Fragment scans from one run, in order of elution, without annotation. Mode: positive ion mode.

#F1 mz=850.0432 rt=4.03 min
{"mass": [175.9882,190.9915,244.9145,245.9372,259.9444,272.9823,283.1261,360.9926,448.9171,514.9788,523.2244,524.7884,646.9822,655.9848,660.0201,667.4476,675.9675,729.4028,761.6761,807.9998,809.0076,810.0241], "height": [8,7,8,16,9,8,7,11,7,7,7,7,9,7,10,7,21,7,9,100,18,7]}

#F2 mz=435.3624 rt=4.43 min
{"mass": [98.9838,99.0144,99.1159,116.9946,162.9242,201.1637,207.0581,216.9180,256.1850,282.9543,320.8716,323.1452,333.8175,347.3525,357.9021,373.7958,386.9162,388.2162,397.3073,415.1174,423.1776,425.2977], "height": [100,5,4,12,4,7,5,4,5,4,4,6,4,4,5,4,4,5,4,4,5,5]}

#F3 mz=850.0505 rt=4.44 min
{"mass": [97.0668,117.0485,177.9911,193.0050,227.0639,235.9491,245.9388,249.8954,250.9364,268.8959,311.9690,358.8831,561.9633,587.0784,635.9296,675.9736,729.0596,808.0058,808.9995,832.4992,847.1592,850.0443], "height": [6,4,5,4,4,6,13,4,5,5,4,4,4,5,4,9,4,100,18,4,5,10]}

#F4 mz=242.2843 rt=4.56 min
{"mass": [85.1016,88.0764,123.1165,131.9732,143.9992,154.9445,166.9635,174.9863,194.9890,200.1980,213.0810,225.9881,242.2861], "height": [11,7,8,7,7,6,9,8,11,7,11,5,100]}

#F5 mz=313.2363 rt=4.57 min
{"mass": [82.9437,91.0502,112.0783,155.0090,157.0126,163.9512,177.1129,189.1634,206.0419,214.1142,228.9718,242.1037,251.1828,272.1579,273.0784,276.2581,277.2212,295.2246,299.0180,306.1726,311.2141,313.2317], "height": [8,8,9,7,6,11,6,6,6,6,6,7,8,6,9,6,6,12,6,7,6,100]}

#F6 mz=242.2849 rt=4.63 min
{"mass": [85.0999,115.0491,127.0516,127.9756,131.9933,209.0332,210.0156,217.9345,237.0697,242.2860], "height": [29,11,10,4,9,10,12,5,11,100]}

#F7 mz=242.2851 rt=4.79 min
{"mass": [85.0997,107.0841,109.0992,110.0683,123.0822,141.9942,189.0112,201.1843,220.0987,224.0644,226.1836,242.2863], "height": [12,10,8,12,7,6,8,7,12,8,12,100]}

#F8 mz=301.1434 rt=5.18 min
{"mass": [130.1193,131.9279,135.0457,140.0706,150.0556,163.0282,178.1620,197.0253,203.1443,205.0462,209.1310,241.1481,245.0755,249.0659,254.1964,277.0002,277.0217,281.2547,297.0565,299.1842,299.2659,301.1407], "height": [12,13,14,22,11,10,14,12,10,11,21,10,10,11,12,13,10,17,14,20,12,100]}

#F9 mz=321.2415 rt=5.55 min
{"mass": [135.1012,140.0278,185.1139,187.1452,188.0294,258.9146,281.1887,286.1151,297.8013,301.0984,321.2442], "height": [6,9,5,8,9,10,9,11,4,6,100]}

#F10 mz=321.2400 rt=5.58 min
{"mass": [87.9037,138.0573,147.1148,173.1348,180.0086,189.1292,205.1593,224.1319,258.0421,259.2458,277.2142,318.7163,321.2377], "height": [17,8,4,11,7,6,7,8,7,10,6,10,100]}

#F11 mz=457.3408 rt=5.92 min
{"mass": [97.0650,98.9856,108.0923,289.1395,311.2775,315.1501,323.7881,392.7842,399.0014,428.8907,430.7957,435.7462,435.7810,437.0731,457.3415], "height": [8,7,7,6,11,4,6,5,5,5,7,7,8,4,100]}

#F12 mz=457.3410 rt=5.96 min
{"mass": [105.0683,110.0976,155.0196,209.0399,222.9731,254.1967,270.2474,289.1566,290.1601,295.1810,295.2410,314.9686,333.7700,375.7156,413.2676,419.2635,423.2200,425.4700,434.7868,435.9537,455.3638,457.3406], "height": [7,8,9,8,8,7,8,6,9,6,8,9,7,6,7,11,8,6,7,7,7,100]}

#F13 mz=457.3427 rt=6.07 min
{"mass": [105.0712,109.0297,115.9622,125.0929,164.9255,187.0008,195.1229,196.1800,207.9125,285.2303,288.1289,289.1596,308.1761,330.8784,345.1137,353.2051,415.7569,426.7409,435.2442,442.6769,455.3379,457.3410], "height": [6,4,6,6,9,7,5,6,5,6,6,10,5,4,7,7,6,5,6,5,5,100]}

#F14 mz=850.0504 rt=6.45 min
{"mass": [93.0713,224.0416,227.9207,230.9251,234.9714,246.9181,247.9308,255.0151,299.1227,299.2575,312.2543,318.2406,343.9363,350.2688,416.1288,480.3254,675.9825,807.7229,807.9992,808.9979,846.6295,850.0569], "height": [6,5,8,5,6,11,6,5,6,9,5,5,5,5,5,5,9,7,100,28,6,15]}

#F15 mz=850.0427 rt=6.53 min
{"mass": [133.0904,149.9490,182.0321,194.9241,221.2243,228.9123,232.9250,244.9058,245.9377,246.9210,283.2648,299.2490,313.2764,320.9223,356.8358,415.2803,551.6848,655.9848,808.0004,808.1689,809.0106,850.0395], "height": [11,12,9,11,9,10,13,9,28,8,15,10,8,9,11,10,9,12,100,9,19,19]}

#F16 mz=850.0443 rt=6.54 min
{"mass": [121.1016,167.1404,182.9693,185.9431,210.9247,232.9238,245.9427,246.9208,248.9170,309.0353,313.2798,346.9664,352.2151,359.9434,467.2735,563.9775,613.8968,675.9801,710.4681,808.0015,808.9990,850.0536], "height": [12,7,8,9,8,8,10,8,13,9,8,8,7,8,7,11,10,9,9,100,43,16]}

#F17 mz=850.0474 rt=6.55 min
{"mass": [103.0764,151.1447,166.1256,207.0776,245.9299,246.9225,247.9377,298.2810,299.2512,311.2963,317.9343,324.9348,543.9627,583.9685,675.9651,716.3032,737.4772,807.2192,807.9985,809.0050,809.9960,850.0499], "height": [8,7,6,8,11,10,8,6,11,7,10,7,7,6,8,9,6,7,100,17,9,21]}

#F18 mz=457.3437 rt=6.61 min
{"mass": [83.0818,95.0834,128.1010,129.0455,143.9882,179.0718,190.9019,202.9291,254.2490,270.3169,289.1570,290.1609,313.2865,351.2386,411.8600,420.7317,423.3389,435.7850,436.2457,444.2625,455.0948,457.3448], "height": [8,7,5,5,7,5,5,5,6,6,12,8,7,6,5,5,5,7,5,6,7,100]}

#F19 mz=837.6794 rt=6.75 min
{"mass": [138.0545,145.1055,204.0852,206.9659,231.1048,244.1014,268.2645,283.0195,311.2961,312.3015,531.4064,553.4100,632.5808,794.4493,807.9966,833.9890,834.5591,835.0682,835.5730,835.6667,836.0185,837.6780], "height": [2,3,5,2,2,2,3,6,7,4,2,5,2,3,3,3,4,3,3,3,4,100]}

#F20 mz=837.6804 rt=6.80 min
{"mass": [91.0499,117.0892,139.0548,144.0539,175.1423,228.9091,286.0175,299.2559,311.2900,313.2977,314.2943,331.1877,404.3115,579.2455,633.6163,701.4854,822.5502,833.7323,834.5378,834.5991,835.5612,837.6807], "height": [2,2,3,2,2,2,2,2,3,3,2,2,2,2,2,2,2,4,9,2,5,100]}

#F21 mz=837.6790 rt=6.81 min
{"mass": [130.0668,142.9529,156.0106,157.1072,202.0996,204.0931,232.1352,254.1196,311.2973,312.2994,367.2577,429.7196,512.1979,537.2862,553.4105,574.5259,575.5364,606.2120,833.7376,834.5649,835.5416,837.6835], "height": [2,2,2,2,2,3,3,2,3,4,2,2,2,3,2,2,2,2,4,3,4,100]}

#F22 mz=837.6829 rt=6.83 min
{"mass": [160.0812,175.1305,177.1116,263.0913,269.2580,283.0188,311.2953,312.2975,320.2549,348.2456,359.9464,418.3478,699.0209,704.5526,794.2510,834.5565,834.5939,834.7216,835.5798,836.0103,836.0432,837.6801], "height": [2,2,2,2,2,2,4,7,2,2,2,2,2,2,2,3,3,2,6,2,2,100]}

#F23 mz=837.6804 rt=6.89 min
{"mass": [146.9809,160.0817,186.0692,189.1033,203.0451,239.2391,311.2945,312.3016,382.8606,525.3334,553.4139,573.8275,606.3030,661.4505,781.0881,819.2390,834.5352,834.5895,834.7119,835.5425,835.5843,837.6765], "height": [2,1,2,1,1,1,6,3,2,1,2,3,2,1,2,3,3,1,1,2,3,100]}

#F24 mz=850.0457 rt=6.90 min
{"mass": [87.0486,163.9018,175.9898,191.1582,209.9666,232.9260,245.9354,248.9176,299.2538,319.9409,326.1445,369.3499,445.1299,450.3290,526.7096,583.9722,675.9855,732.4674,808.0006,808.9982,810.0148,850.0432], "height": [8,7,7,9,8,8,7,9,7,12,12,7,8,7,7,8,10,7,100,18,13,16]}

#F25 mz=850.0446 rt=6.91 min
{"mass": [144.0643,204.0843,229.9221,245.9313,248.9184,285.2467,299.9289,311.3114,347.2560,349.9687,359.9485,441.0070,451.9480,480.3203,524.5187,563.3802,675.9835,693.9536,712.1947,807.9917,808.9841,813.3397], "height": [9,9,8,18,13,10,16,11,8,8,19,11,9,9,8,8,32,11,9,100,21,9]}

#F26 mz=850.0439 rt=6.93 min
{"mass": [216.9589,225.0090,232.9301,245.9319,246.9245,248.9196,281.0004,305.9818,313.9403,357.9515,362.2320,373.0019,447.3528,451.9594,583.9730,675.9783,689.2675,717.0134,793.7911,808.0048,808.2730,809.0042], "height": [11,13,9,13,13,10,9,9,9,14,11,10,9,14,10,16,12,9,9,100,12,18]}

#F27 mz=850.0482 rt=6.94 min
{"mass": [145.1099,152.0128,167.1625,200.1233,207.9738,244.9206,245.9348,248.9370,299.2579,330.3801,430.6543,559.7696,583.9498,590.9933,655.9772,675.9886,693.9941,735.9083,738.4935,807.9976,808.9943,846.5189], "height": [7,9,7,7,7,11,12,9,7,9,9,9,13,7,10,15,9,7,8,100,19,8]}

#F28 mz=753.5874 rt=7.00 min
{"mass": [85.0977,89.0624,95.0847,99.0798,129.0672,162.1343,235.7979,273.0105,283.2680,313.2787,334.2315,537.4675,581.3248,601.1891,621.6985,633.4512,694.5978,711.9805,736.5820,751.5117,751.6196,753.5868], "height": [2,2,2,2,2,2,3,2,2,4,2,3,3,2,2,3,2,2,2,2,4,100]}

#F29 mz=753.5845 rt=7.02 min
{"mass": [117.0906,133.0847,135.0939,166.1281,176.1341,185.0724,221.1174,255.2095,285.2824,298.9349,313.2755,327.1594,397.2595,452.3274,464.2807,466.2929,482.3205,694.5865,695.5818,737.5906,751.6128,753.5860], "height": [4,2,1,2,2,1,2,2,2,1,2,1,1,1,2,2,2,3,2,2,6,100]}

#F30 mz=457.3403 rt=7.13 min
{"mass": [115.9589,120.9744,138.1212,172.1144,184.9290,233.2819,289.1520,309.2728,311.2903,313.7985,455.3695,457.3433], "height": [10,11,12,10,16,7,10,15,4,10,9,100]}

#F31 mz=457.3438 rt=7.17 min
{"mass": [117.9508,137.1304,180.9125,205.8848,221.0221,227.2017,233.1544,289.1550,332.8150,364.7112,392.7706,399.3226,408.9609,454.4551,455.2639,455.3239,455.3584,455.4340,457.3488], "height": [12,12,10,12,11,10,9,18,9,8,9,5,11,7,5,10,5,10,100]}

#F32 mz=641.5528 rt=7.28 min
{"mass": [89.0656,95.0885,115.0744,135.1127,149.1334,151.1130,159.1156,161.1367,195.1376,201.1656,205.2171,215.1808,222.1599,223.1726,247.1732,255.1619,273.2676,283.2663,321.2578,357.2785,358.2806,359.2831], "height": [4,12,5,5,5,6,5,6,5,5,4,7,4,4,4,4,4,7,4,100,21,4]}

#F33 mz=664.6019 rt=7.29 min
{"mass": [81.0678,87.0455,95.8666,119.8688,133.1012,157.0995,176.7932,234.1209,283.2659,317.7089,357.2984,380.2402,380.2852,380.3324,381.3402,439.2521,440.2756,471.5356,523.4735,524.4758,525.4792,664.6048], "height": [2,2,3,3,4,3,2,2,4,3,2,2,3,31,12,2,2,2,67,17,3,100]}

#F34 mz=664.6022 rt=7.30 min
{"mass": [99.0793,109.1015,135.1135,139.1498,157.1023,175.1309,268.2645,299.2600,364.3040,365.3058,380.3325,381.3351,440.2689,463.3535,490.7807,523.4731,524.4774,525.4753,590.5690,646.5181,661.4412,664.6040], "height": [3,4,2,2,2,2,5,3,2,2,28,4,2,2,2,60,20,4,2,2,4,100]}

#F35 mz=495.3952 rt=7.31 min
{"mass": [80.9748,98.1101,98.9839,113.1312,116.9918,169.0410,175.1177,198.1485,246.2244,248.1413,267.1593,280.2274,326.1033,349.2084,372.3167,391.2353,408.7373,412.9557,433.3299,457.3426,472.7130,493.2183], "height": [12,5,100,5,14,5,7,3,4,4,7,5,4,5,4,5,5,6,3,10,7,4]}

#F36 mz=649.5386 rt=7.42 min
{"mass": [95.0815,98.9850,131.0487,135.1065,152.9261,173.0145,175.1396,190.9003,251.0932,272.1133,274.0821,309.2772,314.2927,334.2952,362.2765,372.3123,388.2487,467.9811,503.3407,575.4740,647.4521,649.5438], "height": [7,5,6,6,6,5,8,5,7,6,6,6,5,6,6,5,5,5,9,6,16,100]}

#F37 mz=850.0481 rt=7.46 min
{"mass": [161.1209,162.9607,164.9610,214.1510,216.0584,227.9234,243.0253,245.9380,298.2815,407.2650,540.2977,675.9706,676.9950,683.6327,684.6446,807.6636,807.9263,807.9985,809.0013,809.2009,847.1239,850.0439], "height": [7,8,5,5,6,5,5,10,7,5,5,11,5,5,11,5,6,100,26,6,9,8]}

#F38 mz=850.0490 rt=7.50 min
{"mass": [114.0594,117.0953,175.1174,245.9429,264.2750,283.2589,299.2575,299.9276,311.2910,312.3047,438.2376,523.4755,543.9575,563.9633,675.9708,683.6424,684.6479,685.6457,807.8408,807.9998,808.9846,809.0212], "height": [5,7,6,14,10,8,6,9,12,6,5,9,7,6,12,6,8,6,6,100,13,11]}

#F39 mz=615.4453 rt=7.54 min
{"mass": [87.0465,98.9868,110.0694,117.0712,163.1528,179.9632,188.9770,274.0224,347.2627,349.1865,471.2999,547.0483,549.0335,577.3921,583.4315,611.4794,612.4576,612.5748,612.9222,613.4431,613.4628,615.4446], "height": [5,3,3,3,3,2,2,2,2,2,2,2,2,2,2,3,4,2,2,4,5,100]}

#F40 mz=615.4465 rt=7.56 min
{"mass": [115.0780,121.0977,151.0990,189.1712,232.1241,250.2543,257.0233,301.8853,309.2293,311.2889,335.2191,353.1952,356.2266,370.2506,398.1176,506.3738,612.4707,612.5589,613.3595,613.4752,613.5421,615.4467], "height": [5,3,3,4,3,3,3,3,3,3,3,4,3,3,4,3,9,3,4,13,3,100]}

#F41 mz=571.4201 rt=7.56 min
{"mass": [81.0732,133.1039,170.0930,195.1179,200.0768,203.1248,254.1802,256.2637,262.1668,287.1503,298.2687,300.3082,311.2892,312.3097,326.3232,376.2375,411.1546,455.1732,465.2840,568.5629,569.5787,571.4169], "height": [4,3,3,4,3,3,4,3,3,4,3,4,3,3,3,3,3,3,3,7,10,100]}

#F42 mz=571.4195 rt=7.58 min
{"mass": [83.0828,93.0680,123.1185,131.0803,164.9843,172.1308,178.0762,212.9562,217.1299,265.2702,281.2305,284.2966,312.2999,403.3067,430.3085,488.3742,551.2084,568.5772,569.3068,569.3884,569.5565,571.4171], "height": [8,9,10,7,9,12,8,11,13,11,11,8,9,9,8,8,8,20,11,23,15,100]}

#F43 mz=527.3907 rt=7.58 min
{"mass": [115.9702,160.9875,186.1383,192.0061,243.1158,249.0859,253.8949,255.1760,255.8739,289.2540,312.3055,314.9895,344.9937,397.3158,430.3721,439.0867,449.8252,497.4826,507.5309,525.2695,525.3654,527.3954], "height": [7,5,9,5,6,4,4,5,5,5,4,4,4,7,4,4,3,3,4,12,9,100]}

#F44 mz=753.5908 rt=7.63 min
{"mass": [79.0532,83.0883,89.0610,109.1043,117.0883,137.1335,145.1029,157.0943,175.1275,183.0058,186.1237,189.1326,269.1151,400.2396,494.3147,649.1163,694.5834,720.3502,744.0287,751.5005,751.6097,753.5889], "height": [5,4,4,7,4,4,4,3,4,4,8,4,4,5,5,4,8,4,6,6,26,100]}

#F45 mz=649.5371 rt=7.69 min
{"mass": [87.0424,88.0463,97.0642,115.0770,117.0924,129.0875,137.1177,175.1315,190.8994,203.1287,213.0708,233.1744,268.2432,285.2672,348.2527,358.7125,391.4419,471.3297,645.9557,647.4398,647.6119,649.5372], "height": [10,4,4,6,3,4,5,4,3,3,4,4,4,3,4,3,6,4,4,15,4,100]}

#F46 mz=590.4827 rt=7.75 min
{"mass": [95.0876,109.1011,123.1191,124.0068,225.2244,266.2850,278.1782,306.1939,327.3403,334.2457,348.2580,349.2577,352.2524,355.2619,366.2697,367.2669,572.4679,587.5543,588.3692,588.4255,588.5361,590.4842], "height": [14,6,10,36,6,13,7,7,7,31,56,13,100,6,64,13,32,7,6,7,12,18]}

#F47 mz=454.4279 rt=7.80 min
{"mass": [83.0831,97.1016,98.9803,99.1171,113.1348,121.1038,138.1265,144.0030,166.1208,181.9541,184.1353,185.1338,195.1243,212.1627,221.0046,270.3120,407.7286,408.4142,436.4148,437.4174,452.4851,454.4263], "height": [2,5,3,3,2,2,6,2,5,2,45,4,2,2,2,14,2,3,100,23,3,16]}

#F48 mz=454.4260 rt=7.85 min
{"mass": [83.0473,85.1035,95.0868,121.0992,138.1295,145.9837,166.1219,174.9818,184.1310,185.1363,193.1927,270.3183,273.0919,320.8839,352.3541,362.3169,408.4250,422.2593,426.7347,436.4143,437.4168,454.4327], "height": [10,8,7,6,23,9,12,6,31,8,7,32,7,9,6,6,16,6,6,100,28,12]}

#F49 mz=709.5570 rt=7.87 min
{"mass": [117.0928,157.1053,165.0907,175.1301,184.0745,213.0973,229.1846,280.3080,283.2693,313.2716,325.3015,425.3957,504.3610,548.5464,566.5494,567.5341,611.4985,705.6143,706.5547,706.6053,707.5718,709.5591], "height": [7,6,7,4,8,3,3,3,4,7,4,3,4,4,6,4,3,4,4,7,6,100]}

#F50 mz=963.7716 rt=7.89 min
{"mass": [283.2635,284.2676,311.2943,312.2976,443.3696], "height": [97,15,100,19,2]}

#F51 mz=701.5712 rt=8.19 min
{"mass": [87.0430,89.0578,117.0943,162.9725,205.1256,213.0056,213.1555,227.2012,241.8943,255.2327,263.0468,272.1857,282.2857,283.2653,299.0449,311.2950,312.3011,648.5774,680.6042,698.4455,698.6087,701.5685], "height": [8,7,6,6,5,5,6,9,5,5,5,5,5,7,5,20,11,6,6,7,7,100]}

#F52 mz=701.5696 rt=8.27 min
{"mass": [101.0976,109.0930,117.0911,133.0977,156.1032,175.1297,177.0967,177.1625,184.0825,191.1019,199.1532,267.2673,295.0659,308.7068,311.2880,312.2985,341.3195,371.2154,379.9477,523.3727,698.4634,701.5690], "height": [5,4,7,4,5,9,5,4,5,4,4,4,4,4,8,4,4,4,4,5,10,100]}

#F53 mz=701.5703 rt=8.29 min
{"mass": [108.0867,142.0676,142.1248,156.1026,165.0860,175.1320,179.1096,184.0786,201.1249,233.1736,270.1950,283.2639,292.2672,294.6901,311.2923,394.7599,666.5362,681.5903,698.8779,698.9645,699.4662,701.5717], "height": [3,3,3,3,6,3,3,3,4,3,4,8,3,3,15,3,3,4,3,3,3,100]}

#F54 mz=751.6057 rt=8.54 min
{"mass": [100.9677,115.0727,117.0926,156.1008,175.1370,176.1409,184.0760,233.1728,255.2351,270.0156,273.1958,283.2650,284.2688,285.2677,286.1897,297.2750,331.2448,339.2948,464.2878,621.4245,748.6102,751.6084], "height": [2,2,5,4,3,1,2,2,2,1,2,10,7,2,1,2,2,2,1,2,2,100]}

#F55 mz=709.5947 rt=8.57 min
{"mass": [80.0516,99.0802,117.0908,164.0075,170.1161,173.1544,175.1336,190.1078,200.0917,227.2029,261.1378,280.2655,285.2698,312.2925,411.2736,425.3286,692.6628,705.5989,706.4329,706.6066,707.5864,709.5961], "height": [2,3,5,2,3,3,4,2,2,2,2,3,2,2,2,2,2,3,2,11,15,100]}

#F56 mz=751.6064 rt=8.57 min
{"mass": [81.0290,101.0948,117.0911,129.8234,157.1241,161.1353,175.1296,189.0935,229.1386,233.1758,255.2302,283.2651,284.2686,311.3010,331.2317,569.3179,703.5190,748.5240,748.6426,749.4966,749.5629,751.6049], "height": [2,2,3,2,3,3,2,3,2,2,2,12,7,4,2,2,2,3,2,2,2,100]}

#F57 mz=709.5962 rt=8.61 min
{"mass": [135.1037,165.0979,170.1173,186.1216,202.1458,219.1831,219.2233,233.1719,311.2926,312.2974,320.2950,331.2494,361.9174,366.3522,467.3267,488.8552,692.6584,705.6058,706.6027,707.4849,707.5824,709.5977], "height": [2,2,4,2,2,2,2,2,4,3,4,2,2,2,2,2,4,5,11,2,13,100]}

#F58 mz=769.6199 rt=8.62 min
{"mass": [87.0444,115.0778,117.0930,166.0899,170.1188,175.1334,179.0011,179.9973,180.7938,197.0124,203.1445,214.1343,214.9836,229.0019,233.1765,283.2686,284.2639,311.3006,382.2557,554.9064,767.6011,769.6191], "height": [4,2,2,2,3,5,3,2,2,3,2,2,4,7,3,4,4,3,3,2,81,100]}

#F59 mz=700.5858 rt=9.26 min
{"mass": [75.0430,76.0394,101.0790,109.1030,119.0878,121.1031,131.0341,133.1024,135.1207,147.1165,159.1198,161.1308,170.1205,175.1373,191.1407,215.1776,323.2685,341.2878,342.2881,371.3264,416.3148,417.3232], "height": [3,8,3,3,5,6,3,6,12,5,5,6,3,3,5,5,12,20,4,3,100,15]}

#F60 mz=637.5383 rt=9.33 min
{"mass": [75.0258,79.0507,83.0834,95.0848,123.1174,129.0723,189.1614,212.2422,264.2638,296.0774,311.2920,317.3249,341.2270,402.3233,600.6141,601.3105,618.6292,619.6406,634.6046,635.5245,635.5667,637.5403], "height": [3,2,3,3,3,2,2,2,2,2,2,2,2,2,2,3,2,2,2,3,4,100]}

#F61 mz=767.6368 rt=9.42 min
{"mass": [106.0774,117.0963,167.0792,174.1148,177.0518,196.9771,213.0110,214.1460,228.1674,283.2590,311.2959,312.2969,313.3005,543.5075,628.8701,763.6804,763.7308,764.2157,764.7053,765.4944,765.6209,767.6369], "height": [1,1,1,1,1,2,1,1,1,2,6,3,2,1,1,1,1,1,2,2,14,100]}

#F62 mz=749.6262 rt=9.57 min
{"mass": [105.0706,175.1315,307.7007,311.2948,312.3079,352.0405,434.3328,443.3002,464.4911,483.7526,487.3260,502.0320,545.2737,554.3931,636.5811,701.4711,709.3912,737.0294,746.9844,747.4879,747.5091,749.6298], "height": [2,2,2,5,4,1,2,2,1,2,2,2,1,2,1,1,2,2,5,4,4,100]}

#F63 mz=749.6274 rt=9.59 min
{"mass": [117.0889,163.1518,261.2132,283.2668,311.2941,312.2965,377.3218,389.3492,401.1957,465.3669,469.2981,481.3878,677.5861,707.8807,746.2497,746.4801,746.6795,746.9183,746.9829,747.4846,747.5957,749.6274], "height": [1,1,1,2,5,2,1,1,1,1,1,1,1,1,1,3,2,1,2,5,1,100]}

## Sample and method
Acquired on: maXis
Study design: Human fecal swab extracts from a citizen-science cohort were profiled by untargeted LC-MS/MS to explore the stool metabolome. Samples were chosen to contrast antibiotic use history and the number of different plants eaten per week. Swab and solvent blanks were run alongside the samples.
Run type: blank
Study: AMG 500 09202016
Keywords: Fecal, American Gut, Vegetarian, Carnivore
